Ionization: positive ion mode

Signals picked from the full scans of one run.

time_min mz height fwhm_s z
0.35 238.042 1.4e4 1 -
0.35 137.068 1.2e4 2 -
0.35 333.174 1.1e4 2 -
0.35 169.982 9.9e3 1 -
0.35 399.144 9.4e3 2 -
0.35 385.030 9.2e3 2 -
0.35 348.960 8.7e3 2 -
0.35 185.958 8.6e3 2 -
0.35 189.131 8.5e3 1 -
0.35 157.105 7.8e3 1 -
0.35 301.185 7.3e3 2 -
0.35 169.055 7.2e3 1 -
0.35 246.180 6.5e3 2 -
0.35 400.051 6.2e3 2 -
0.35 304.998 5.8e3 2 -
0.35 194.999 5.8e3 2 -
0.35 290.143 5.7e3 1 -
0.36 367.139 4.4e4 1 -
0.36 124.997 2.5e4 1 -
0.36 315.202 1.6e4 3 -
0.36 417.244 1.2e4 1 -
0.36 320.973 1.0e4 2 -
0.36 326.012 9.9e3 2 -
0.36 304.159 9.3e3 2 -
0.36 389.122 7.1e3 2 -
0.36 86.093 6.3e3 1 -
0.36 416.026 6.0e3 3 -
0.36 394.029 5.6e3 2 -
0.36 489.114 3.8e4 2 1
0.36 148.058 3.7e4 2 -
0.36 430.229 2.3e4 1 1
0.36 84.041 2.1e4 1 -
0.36 511.094 1.8e4 2 1
0.36 298.991 1.4e4 2 -
0.36 159.073 9.7e3 2 -
0.36 126.018 8.5e3 1 -
0.36 215.617 5.8e3 2 -
0.37 261.100 1.1e4 2 -
0.37 334.033 9.9e3 3 -
0.37 268.982 7.5e3 2 -
0.37 414.969 6.0e3 5 -
0.37 129.063 3.0e4 2 -
0.37 214.088 2.7e4 1 -
0.37 114.063 2.3e4 2 -
0.37 112.997 1.1e4 2 -
0.37 270.064 8.2e3 3 -
0.37 875.255 6.4e3 3 -
0.38 332.093 3.3e4 2 -
0.38 527.159 3.3e4 2 1
0.38 427.095 2.6e4 1 -
0.38 543.134 2.2e4 2 1
0.38 292.102 1.5e4 2 -
0.38 465.048 1.0e4 2 -
0.38 264.115 9.0e3 2 -
0.38 449.074 7.6e3 2 -
0.38 370.048 7.4e3 2 -
0.38 859.275 6.9e3 2 1
0.38 138.052 6.7e3 2 -
0.38 274.090 2.8e4 3 -
0.38 329.193 1.3e4 2 1
0.38 102.088 1.1e4 1 -
0.38 705.185 1.1e4 2 1
0.38 346.210 1.1e4 4 -
0.38 276.116 8.7e3 3 -
0.38 546.301 8.5e3 2 -
0.38 374.217 7.0e3 3 -
0.38 504.274 5.9e3 2 -
0.39 348.068 3.7e4 3 1
0.39 360.221 2.9e4 2 -
0.39 488.282 2.1e4 1 -
0.39 461.272 2.0e4 2 1
0.39 362.013 2.0e4 2 -
0.39 603.301 1.8e4 1 -
0.39 430.235 1.6e4 2 -
0.39 416.236 1.5e4 2 -
0.39 314.082 1.5e4 2 -
0.39 363.186 1.5e4 2 -
0.39 244.162 1.3e4 3 -
0.39 851.264 1.3e4 2 -
0.39 272.169 1.3e4 2 -
0.39 373.215 1.1e4 2 -
0.39 867.235 1.0e4 2 -
0.39 689.209 9.0e3 2 -
0.39 542.367 8.9e3 1 1
0.39 303.200 8.8e3 1 -
0.39 386.237 8.6e3 2 -
0.39 273.004 8.2e3 3 -
0.39 358.699 7.2e3 2 -
0.39 402.231 6.0e3 3 -
0.39 627.388 5.6e3 1 -
0.40 112.048 4.2e4 2 -
0.40 228.078 4.2e4 2 -
0.40 170.072 4.0e4 1 -
0.40 125.068 3.3e4 2 -
0.40 346.038 2.5e4 2 1
0.40 324.058 2.1e4 1 -
0.40 188.125 2.1e4 1 -
0.40 215.066 1.9e4 1 -
0.40 362.010 1.8e4 3 -
0.40 136.058 1.7e4 2 -
0.40 139.083 1.4e4 1 -
0.40 514.299 1.2e4 1 1
0.40 330.056 1.2e4 2 -
0.40 302.150 1.1e4 2 -
0.40 176.120 1.1e4 6 -
0.40 375.221 1.0e4 2 -
0.40 429.740 9.0e3 2 -
0.40 187.105 6.9e3 2 -
0.40 111.052 6.4e3 2 -
0.40 383.995 6.0e3 2 -
0.40 174.146 1.3e4 2 -
0.40 263.015 1.2e4 3 -
0.40 186.108 8.9e3 2 -
0.40 347.216 8.6e3 2 -
0.40 405.203 8.3e3 2 -
0.40 275.936 5.9e3 2 -
0.40 234.905 5.7e3 2 -
0.41 204.380 1.4e4 1 -
0.41 275.933 6.1e3 5 -
0.42 316.993 1.4e4 8 -
0.42 270.952 1.2e4 2 -
0.42 296.064 2.8e4 4 -
0.42 193.927 9.6e3 10 -
0.42 279.092 7.4e3 2 -
0.42 292.195 6.7e3 4 1
0.42 229.149 6.5e3 5 -
0.43 161.977 1.1e4 9 -
0.43 130.523 7.9e3 8 -
0.43 353.037 5.9e3 6 -
0.44 136.929 3.2e4 9 -
0.44 218.148 6.2e3 18 -
0.45 139.528 6.8e3 8 -
0.46 195.965 2.1e4 10 -
0.46 646.042 6.6e3 3 1
0.47 218.980 1.4e4 7 -
0.47 270.949 1.2e4 3 -
0.47 646.035 6.8e3 8 1
0.47 172.972 8.7e3 6 -
0.48 330.070 5.9e3 3 1
0.48 179.046 7.0e3 3 -
0.48 232.010 5.9e3 4 -
0.49 215.092 5.7e3 3 -
0.51 156.038 1.1e4 4 -
0.51 128.948 1.7e4 8 -
0.52 236.070 1.6e4 8 -
0.52 277.100 7.0e3 2 -
0.52 159.966 6.0e3 5 -
0.52 215.089 5.8e3 5 -
0.52 316.052 4.2e4 2 -
0.52 88.951 3.3e4 1 -
0.52 140.998 2.4e4 1 -
0.52 77.036 1.9e4 2 -
0.53 125.068 2.5e4 3 -
0.53 160.129 1.6e4 2 -
0.53 247.038 1.2e4 2 -
0.53 136.058 9.0e3 2 -
0.53 202.035 1.4e4 2 -
0.53 280.088 1.3e4 2 -
0.54 515.140 1.4e4 2 -
0.54 434.117 9.1e3 2 -
0.54 324.056 3.0e4 2 1
0.54 113.031 3.0e4 1 -
0.54 228.078 2.5e4 2 -
0.54 361.180 1.7e4 2 1
0.54 186.108 1.6e4 1 -
0.54 517.259 1.5e4 2 1
0.54 362.006 1.1e4 3 -
0.55 262.126 2.1e4 2 -
0.55 139.083 1.8e4 2 -
0.55 174.144 9.6e3 2 -
0.55 316.986 7.4e3 3 -
0.55 596.169 6.6e3 2 2
0.55 110.007 3.3e4 8 -
0.55 152.000 3.0e4 2 1
0.55 237.024 3.0e4 2 -
0.55 201.004 2.9e4 2 -
0.55 110.972 2.7e4 2 -
0.55 226.958 2.6e4 3 -
0.55 188.019 2.4e4 3 -
0.55 128.981 2.1e4 1 -
0.55 136.021 1.7e4 2 -
0.55 252.985 1.7e4 2 -
0.55 154.031 7.4e3 2 -
0.55 304.955 6.5e3 2 -
0.55 266.017 6.0e3 3 -
0.56 113.960 3.3e4 34 1
0.56 170.010 2.5e4 3 -
0.56 297.011 2.3e4 2 -
0.56 375.006 8.1e3 2 -
0.56 173.007 8.0e3 2 -
0.56 315.021 8.0e3 2 -
0.56 343.016 6.5e3 2 -
0.56 424.990 5.8e3 2 -
0.56 145.046 1.5e4 2 -
0.56 204.378 1.4e4 2 -
0.56 346.994 1.4e4 2 -
0.56 158.502 5.6e3 3 -
0.57 302.965 7.3e3 3 -
0.57 96.041 9.6e3 2 -
0.57 324.048 9.5e3 3 -
0.58 461.268 6.2e3 2 -
0.59 330.068 3.1e4 3 1
0.59 173.519 1.8e4 3 1
0.59 482.075 2.4e4 2 -
0.59 233.055 1.9e4 3 -
0.59 444.008 1.5e4 3 1
0.59 308.405 1.1e4 2 -
0.59 347.036 8.5e3 2 -
0.59 653.120 7.9e3 2 1
0.59 291.058 6.7e3 3 -
0.60 110.032 3.4e4 2 -
0.60 205.018 1.9e4 3 1
0.60 193.000 1.9e4 3 -
0.60 272.963 1.9e4 2 -
0.60 328.533 1.4e4 2 2
0.60 357.032 1.3e4 2 1
0.60 374.024 1.3e4 2 -
0.60 160.025 9.7e3 3 -
0.60 222.003 9.2e3 3 -
0.60 120.015 8.2e3 3 -
0.60 311.029 8.0e3 2 -
0.60 156.017 7.3e3 1 -
0.60 237.986 1.7e4 3 -
0.60 295.062 9.4e3 3 1
0.60 117.515 9.3e3 3 -
0.60 108.510 8.1e3 3 -
0.60 120.017 7.8e3 3 -
0.60 239.003 5.9e3 2 -
0.61 408.997 9.3e3 3 -
0.62 363.696 8.8e3 3 2
0.62 347.021 7.6e3 3 -
0.63 229.149 1.3e4 4 -
0.63 404.012 6.7e3 4 -
0.65 214.912 9.1e3 1 -
0.66 282.116 1.7e4 3 1
0.66 150.073 5.7e3 3 -
0.67 405.206 6.2e3 3 1
0.67 158.151 1.6e4 4 -
0.67 215.092 7.5e3 8 -
0.68 136.011 3.9e4 3 -
0.68 130.046 1.1e4 5 -
0.68 269.526 1.1e4 3 -
0.68 223.029 8.8e3 3 2
0.68 221.011 6.8e3 2 1
0.68 125.513 6.2e3 3 -
0.68 172.011 6.2e3 3 -
0.68 343.016 6.1e3 2 -
0.68 250.090 9.6e3 6 -
0.68 202.514 7.5e3 6 -
0.68 278.017 7.0e3 3 -
0.68 328.078 6.1e3 4 -
0.68 161.088 6.0e3 4 -
0.69 215.092 7.5e3 8 -
0.72 128.947 1.9e4 27 -
0.72 156.038 6.4e3 27 -
0.72 167.009 5.9e3 24 -
0.73 227.062 5.9e3 6 -
0.73 218.148 5.7e3 2 -
0.74 141.955 3.1e4 25 -
0.74 130.963 1.5e4 26 -
0.74 165.042 5.9e3 10 -
0.75 159.965 9.9e3 26 -
0.77 236.067 1.7e4 12 -
0.77 273.951 6.7e3 9 -
0.78 318.162 8.2e3 6 -
0.78 215.089 7.2e3 7 -
0.79 218.145 5.8e3 5 -
0.81 329.213 1.7e4 5 1
0.81 346.017 1.3e4 7 -
0.81 118.119 5.8e3 13 -
0.81 264.048 1.4e4 2 -
0.81 210.015 9.4e3 6 -
0.81 196.983 8.7e3 7 -
0.81 181.022 6.3e3 4 -
0.81 135.026 5.6e3 7 -
0.82 113.032 4.3e4 6 -
0.82 171.532 2.8e4 6 -
0.82 162.527 2.0e4 7 2
0.82 364.061 1.3e4 9 -
0.82 412.980 6.1e3 7 -
0.83 203.005 1.5e4 4 -
0.83 192.004 1.2e4 6 -
0.83 380.992 1.0e4 5 1
0.83 218.148 6.0e3 3 -
0.83 313.048 1.9e4 6 1
0.83 405.056 7.9e3 4 2
0.83 573.098 6.8e3 4 1
0.83 317.215 6.0e3 4 -
0.84 347.035 1.1e4 6 -
0.84 283.020 1.5e4 3 -
0.85 280.088 8.3e3 5 -
0.85 464.094 1.6e4 3 1
0.85 121.061 1.2e4 4 1
0.86 204.059 1.6e4 4 -
0.86 118.061 1.4e4 4 -
0.86 401.098 1.1e4 4 -
0.86 266.030 4.2e4 4 -
0.86 317.994 1.1e4 4 1
0.86 349.982 5.6e3 4 -
0.87 220.023 6.0e3 6 -
0.88 248.146 4.3e4 7 1
0.88 236.067 1.5e4 4 -
0.90 137.042 1.8e4 6 -
0.90 236.070 1.6e4 5 -
0.90 344.054 1.3e4 5 -
0.90 360.022 1.1e4 5 1
0.90 322.073 1.1e4 5 -
0.90 279.089 8.7e3 30 -
0.90 180.512 6.9e3 5 -
0.91 189.003 1.7e4 3 -
0.91 189.517 8.0e3 5 2
0.92 132.099 2.5e4 3 -
0.92 86.094 2.4e4 3 -
0.92 216.050 2.2e4 3 -
0.93 158.958 6.9e3 8 -
0.94 302.150 8.3e3 8 -
0.95 142.973 1.3e4 10 -
0.95 255.938 5.8e3 19 -
0.95 79.015 6.6e3 22 -
0.96 158.023 2.8e4 30 -
0.96 236.070 1.8e4 3 -
0.96 160.983 1.1e4 10 -
0.96 218.148 6.4e3 7 -
0.97 176.033 2.1e4 3 1
0.99 301.140 2.6e4 3 -
0.99 399.110 1.3e4 3 1
0.99 234.062 1.1e4 4 -
0.99 233.043 9.2e3 4 -
1.00 432.235 2.4e4 2 1
1.00 347.146 2.3e4 3 1
1.00 319.150 1.8e4 2 -
1.00 470.181 1.4e4 3 1
1.00 234.059 1.1e4 3 -
1.00 200.073 9.5e3 3 -
1.00 364.136 7.3e3 3 -
1.00 275.087 6.9e3 3 -
1.00 300.003 8.6e3 5 -
1.00 232.023 5.8e3 3 -
1.01 385.125 1.5e4 4 -
1.01 651.105 2.6e4 5 -
1.01 170.063 6.4e3 7 -
1.02 241.978 4.4e4 2 -
1.02 88.951 3.2e4 2 -
1.02 194.152 1.5e4 1 -
1.02 259.989 1.2e4 3 -
1.02 280.092 1.0e4 2 -
1.02 231.907 9.6e3 13 -
1.03 635.136 1.4e4 5 1
1.03 275.566 9.5e3 4 -
1.04 345.028 4.5e4 4 2
1.04 484.115 4.2e4 4 1
1.04 326.556 3.0e4 4 2
1.04 355.074 1.6e4 3 1
1.04 318.066 1.5e4 5 2
1.04 337.040 1.3e4 5 2
1.04 298.570 1.2e4 5 2
1.04 334.041 6.7e3 4 2
1.04 217.707 6.0e3 3 -
1.04 130.050 1.6e4 3 -
1.04 355.070 1.4e4 4 1
1.04 538.125 8.4e3 5 1
1.04 267.056 6.8e3 4 -
1.04 353.018 5.9e3 3 2
1.05 339.080 1.1e4 4 1
1.05 353.014 5.9e3 5 2
1.06 152.057 6.4e3 5 -
1.08 255.945 7.0e3 6 -
1.09 168.058 6.1e3 5 -
1.10 189.007 1.3e4 3 -
1.11 257.975 6.2e3 4 -
1.12 141.960 3.1e4 51 -
1.12 177.955 1.5e4 51 -
1.13 194.154 5.8e3 30 -
1.14 232.930 5.9e3 3 -
1.15 130.967 1.6e4 51 -
1.16 276.143 1.0e4 5 1
1.17 158.962 8.3e3 21 -
1.17 195.966 6.6e3 14 -
1.18 232.927 6.2e3 8 -
1.20 113.964 2.8e4 198 -
1.20 159.969 1.1e4 51 -
1.24 290.086 1.7e4 5 -
1.24 269.106 8.5e3 5 -
1.24 136.062 3.4e4 5 1
1.24 153.066 5.6e3 5 -
1.25 154.990 6.8e3 120 -
1.26 128.951 1.9e4 293 -
1.27 348.070 1.6e4 6 1
1.31 257.975 7.5e3 20 -
1.33 236.073 3.0e4 23 -
1.33 226.154 5.8e3 6 -
1.35 380.110 8.2e3 5 -
1.36 110.008 3.3e4 76 -
1.36 255.945 9.0e3 17 -
1.36 185.115 5.8e3 14 -
1.38 279.096 6.4e3 6 -
1.39 231.907 6.6e3 11 -
1.40 322.055 8.4e3 8 -
1.44 309.043 7.5e3 10 -
1.45 237.989 9.0e3 8 -
